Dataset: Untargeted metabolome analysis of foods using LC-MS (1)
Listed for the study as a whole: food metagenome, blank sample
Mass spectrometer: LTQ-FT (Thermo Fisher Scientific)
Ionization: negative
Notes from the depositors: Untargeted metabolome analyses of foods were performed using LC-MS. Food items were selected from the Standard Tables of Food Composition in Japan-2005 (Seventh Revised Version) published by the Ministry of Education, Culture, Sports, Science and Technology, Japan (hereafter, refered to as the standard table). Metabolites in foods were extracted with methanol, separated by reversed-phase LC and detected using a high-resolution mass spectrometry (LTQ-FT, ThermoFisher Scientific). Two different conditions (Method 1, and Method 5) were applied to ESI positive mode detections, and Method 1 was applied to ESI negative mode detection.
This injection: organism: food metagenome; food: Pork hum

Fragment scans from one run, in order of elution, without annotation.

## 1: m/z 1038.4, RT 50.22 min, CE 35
545.4 9
581.3 9
780.2 9
829.4 100
936.3 11
994.1 10
995.7 9
1008.0 26
1016.9 10
1021.4 49

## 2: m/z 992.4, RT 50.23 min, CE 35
577.3 3
621.4 2
740.4 19
784.4 10
948.4 100
974.5 3

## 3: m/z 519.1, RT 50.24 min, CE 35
269.2 12
473.2 100
475.3 6

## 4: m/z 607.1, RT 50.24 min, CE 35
193.1 11
263.1 23
265.2 13
281.2 46
409.0 30
413.0 16
439.3 100
521.1 10
547.0 32
554.4 24

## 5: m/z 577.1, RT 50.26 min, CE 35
167.1 12
193.1 42
235.1 22
261.2 16
279.0 23
323.1 14
383.0 71
401.1 13
409.1 81
517.1 100

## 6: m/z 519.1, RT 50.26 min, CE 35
269.1 13
473.2 100
475.1 5

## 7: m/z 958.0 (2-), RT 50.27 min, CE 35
768.7 12
790.7 14
892.2 7
927.4 90
936.3 100
940.3 5
941.1 8
1537.8 5
1581.6 10
1582.8 9

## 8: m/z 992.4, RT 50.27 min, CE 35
577.3 3
740.4 15
784.4 10
948.5 100

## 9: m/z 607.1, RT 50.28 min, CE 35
193.1 16
261.1 16
263.2 19
265.1 18
281.2 49
409.0 43
413.0 37
439.4 100
547.0 57
554.4 20

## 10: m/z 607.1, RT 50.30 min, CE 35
193.1 30
261.2 26
263.1 24
265.1 29
281.2 41
409.0 63
413.0 36
439.4 100
521.1 20
547.0 90

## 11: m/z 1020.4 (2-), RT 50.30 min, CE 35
799.4 6
915.4 10
989.8 6
993.8 11
1002.8 100
1003.6 9
1010.5 9
1125.5 21
1126.4 8
1240.5 6

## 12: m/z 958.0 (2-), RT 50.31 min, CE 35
768.6 9
790.6 13
892.3 12
927.3 83
936.3 100
937.1 6
940.7 9
1537.8 7
1581.6 10
1582.7 7

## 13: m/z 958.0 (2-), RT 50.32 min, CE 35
768.5 14
790.5 11
870.1 8
892.0 6
927.2 80
936.2 100
1537.7 7
1538.7 5
1581.7 9
1582.7 6

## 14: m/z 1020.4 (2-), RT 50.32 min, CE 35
799.3 9
897.4 10
915.5 12
993.7 19
1002.5 100
1003.2 15
1010.5 16
1125.5 37
1205.4 10
1240.7 9

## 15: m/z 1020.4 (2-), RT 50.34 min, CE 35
799.5 5
897.3 11
915.4 14
994.1 13
1002.7 100
1003.5 12
1010.5 12
1125.5 26
1126.5 10
1240.5 7

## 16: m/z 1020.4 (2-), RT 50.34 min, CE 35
799.4 7
897.3 7
915.5 12
989.5 7
993.8 14
1002.6 100
1010.6 14
1125.6 34
1205.5 8
1240.5 8

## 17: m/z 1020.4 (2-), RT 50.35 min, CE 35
800.4 7
897.4 7
915.4 11
993.7 9
994.5 11
1002.8 100
1003.6 45
1010.5 10
1125.5 19
1126.5 16

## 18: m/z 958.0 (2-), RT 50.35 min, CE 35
768.7 13
790.6 15
870.0 6
927.1 69
928.1 4
936.1 100
940.1 7
1537.7 8
1581.7 10
1582.7 5

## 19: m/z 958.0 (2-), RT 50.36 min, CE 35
768.7 11
790.7 14
870.2 6
927.3 72
928.1 8
936.3 100
937.1 6
940.4 7
1537.7 7
1581.7 7

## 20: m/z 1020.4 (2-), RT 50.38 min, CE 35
799.4 6
897.3 10
915.4 10
994.2 11
1002.8 100
1003.5 8
1010.5 10
1125.5 23
1126.5 7
1240.5 7

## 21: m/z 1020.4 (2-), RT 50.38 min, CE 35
799.5 11
897.4 13
915.5 15
989.5 7
993.8 17
1002.5 100
1003.1 19
1010.5 14
1125.5 41
1240.6 11

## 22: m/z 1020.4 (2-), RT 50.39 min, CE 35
897.4 11
915.4 12
993.6 9
994.6 13
1002.9 100
1003.6 47
1010.5 13
1125.5 23
1126.5 21
1240.5 7

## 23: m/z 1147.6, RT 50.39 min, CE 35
605.5 7
719.5 7
763.6 7
881.6 14
907.6 7
925.5 29
967.6 11
1043.6 18
1087.6 87
1105.6 100

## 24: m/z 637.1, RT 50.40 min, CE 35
197.1 16
223.1 54
265.1 34
291.1 46
353.2 11
412.9 51
431.2 12
439.0 85
577.0 100
616.4 29

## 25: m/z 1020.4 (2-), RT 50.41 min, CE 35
800.5 7
897.2 8
898.3 7
915.4 10
994.5 13
1002.9 100
1003.6 47
1010.5 11
1125.5 21
1126.5 21

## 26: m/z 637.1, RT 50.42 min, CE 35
223.1 52
247.2 12
265.1 26
291.1 37
309.1 11
413.0 38
431.2 17
439.0 100
577.0 90
616.4 38

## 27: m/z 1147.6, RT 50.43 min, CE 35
749.6 5
763.5 16
881.5 12
907.5 6
925.6 33
967.5 17
1043.5 20
1087.5 80
1105.6 100
1129.5 6

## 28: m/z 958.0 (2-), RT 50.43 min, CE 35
768.5 16
790.6 18
870.0 4
892.0 8
927.2 97
936.2 100
940.6 12
1537.8 8
1538.7 5
1581.7 11

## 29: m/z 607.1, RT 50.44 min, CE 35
193.0 21
197.1 20
261.1 28
265.1 20
309.1 11
409.1 68
413.0 42
439.4 19
547.0 100
547.9 30

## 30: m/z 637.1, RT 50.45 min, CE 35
223.1 53
265.2 38
291.1 40
412.9 40
439.1 100
576.3 19
577.1 83
599.0 15
607.3 18
616.5 50

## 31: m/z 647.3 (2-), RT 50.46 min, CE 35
623.8 34
624.4 100
625.6 8

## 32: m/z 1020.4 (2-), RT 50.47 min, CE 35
915.4 9
916.4 10
994.4 12
1003.0 54
1003.6 100
1010.5 9
1011.5 11
1125.5 14
1126.5 19
1127.5 10

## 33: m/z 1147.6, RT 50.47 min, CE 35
605.6 4
719.6 5
763.6 11
767.6 5
881.5 10
925.6 39
967.6 14
1043.6 15
1087.6 66
1105.6 100

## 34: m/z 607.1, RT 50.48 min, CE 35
193.1 29
197.0 25
261.2 22
265.1 25
309.1 19
409.0 100
410.0 26
413.0 68
547.1 100
548.1 41

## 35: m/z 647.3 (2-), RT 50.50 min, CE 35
624.2 100
625.3 2

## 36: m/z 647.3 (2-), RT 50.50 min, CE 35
624.4 100

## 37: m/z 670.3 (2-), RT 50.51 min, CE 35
625.7 2
626.4 4
646.8 100
647.6 9
652.3 2
1249.8 4
1250.5 17
1305.5 2

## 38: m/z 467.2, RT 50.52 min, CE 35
191.0 11
263.1 44
311.2 3
329.4 33
337.2 100
338.3 3
367.2 4
375.4 3
393.2 59
449.4 8

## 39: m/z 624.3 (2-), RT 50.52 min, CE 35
543.5 8
593.6 61
594.4 6
602.4 100
603.1 89
615.3 4
1043.5 5
1069.5 4
1087.5 70
1088.6 29

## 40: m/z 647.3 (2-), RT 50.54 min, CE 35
624.3 100
625.5 3

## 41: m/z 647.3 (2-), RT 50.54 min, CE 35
624.4 100
625.0 4

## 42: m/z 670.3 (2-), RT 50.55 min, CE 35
625.4 3
646.8 100
647.5 3
648.6 6
651.9 3
1249.5 14
1250.7 23
1251.7 4

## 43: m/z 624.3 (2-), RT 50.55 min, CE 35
543.3 7
593.5 38
594.4 5
602.6 100
603.4 9
1043.6 5
1069.5 7
1070.5 6
1087.5 62
1088.6 28

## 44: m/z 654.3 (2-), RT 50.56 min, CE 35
329.4 9
330.4 3
473.2 3
623.6 4
631.3 100
632.8 4

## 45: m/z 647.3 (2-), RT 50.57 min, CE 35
624.4 100

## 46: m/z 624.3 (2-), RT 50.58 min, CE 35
543.4 8
593.6 32
594.5 6
602.5 71
603.5 15
941.7 10
1069.6 12
1070.5 6
1087.5 100
1088.6 38

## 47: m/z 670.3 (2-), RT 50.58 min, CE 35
625.5 3
646.7 100
647.5 8
648.3 2
652.7 2
1249.6 18
1250.6 26
1251.5 4
1305.7 2

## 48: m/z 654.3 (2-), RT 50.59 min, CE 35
329.3 11
330.4 3
473.3 3
631.4 100
632.3 3
633.1 4

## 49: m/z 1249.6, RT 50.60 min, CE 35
765.6 17
879.6 33
905.6 17
923.5 65
1041.5 50
1103.7 17
1187.6 77
1227.2 18
1231.6 100
1232.2 17

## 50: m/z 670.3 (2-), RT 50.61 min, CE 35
624.6 3
647.1 100
652.3 2
1250.6 11
1251.7 8

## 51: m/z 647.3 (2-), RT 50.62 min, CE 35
624.6 100

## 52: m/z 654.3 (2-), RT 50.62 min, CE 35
329.4 11
330.4 2
473.4 5
491.3 2
623.7 3
631.3 100
632.7 10
633.5 4
1059.6 3

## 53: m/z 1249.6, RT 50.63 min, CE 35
765.5 18
879.6 27
905.4 12
923.6 37
1025.6 16
1041.5 57
1103.5 11
1187.6 68
1209.7 10
1231.7 100

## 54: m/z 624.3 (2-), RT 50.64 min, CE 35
543.6 13
593.8 11
603.1 22
615.5 11
905.7 5
1069.6 9
1070.6 5
1087.5 100
1088.6 51
1089.7 14

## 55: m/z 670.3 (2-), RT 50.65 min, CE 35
624.7 6
647.1 100
1250.6 18
1251.7 11
1295.6 2

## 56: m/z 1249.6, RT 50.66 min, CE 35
765.5 20
879.6 32
905.6 20
923.6 56
1025.6 14
1041.6 80
1103.7 18
1187.6 74
1218.1 17
1231.7 100

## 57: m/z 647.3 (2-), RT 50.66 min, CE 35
624.8 100

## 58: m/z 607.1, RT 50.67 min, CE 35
193.1 22
197.1 19
261.1 30
265.1 21
365.1 10
409.1 52
413.0 49
431.1 11
526.3 12
547.1 100

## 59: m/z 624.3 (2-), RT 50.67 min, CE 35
543.5 15
593.4 9
594.2 8
602.9 11
603.6 6
615.4 13
1069.6 9
1087.5 100
1088.5 58
1089.6 16

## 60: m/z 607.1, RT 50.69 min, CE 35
193.1 25
197.1 15
261.1 28
265.1 25
309.0 10
353.1 12
409.1 58
412.9 46
431.0 9
547.0 100
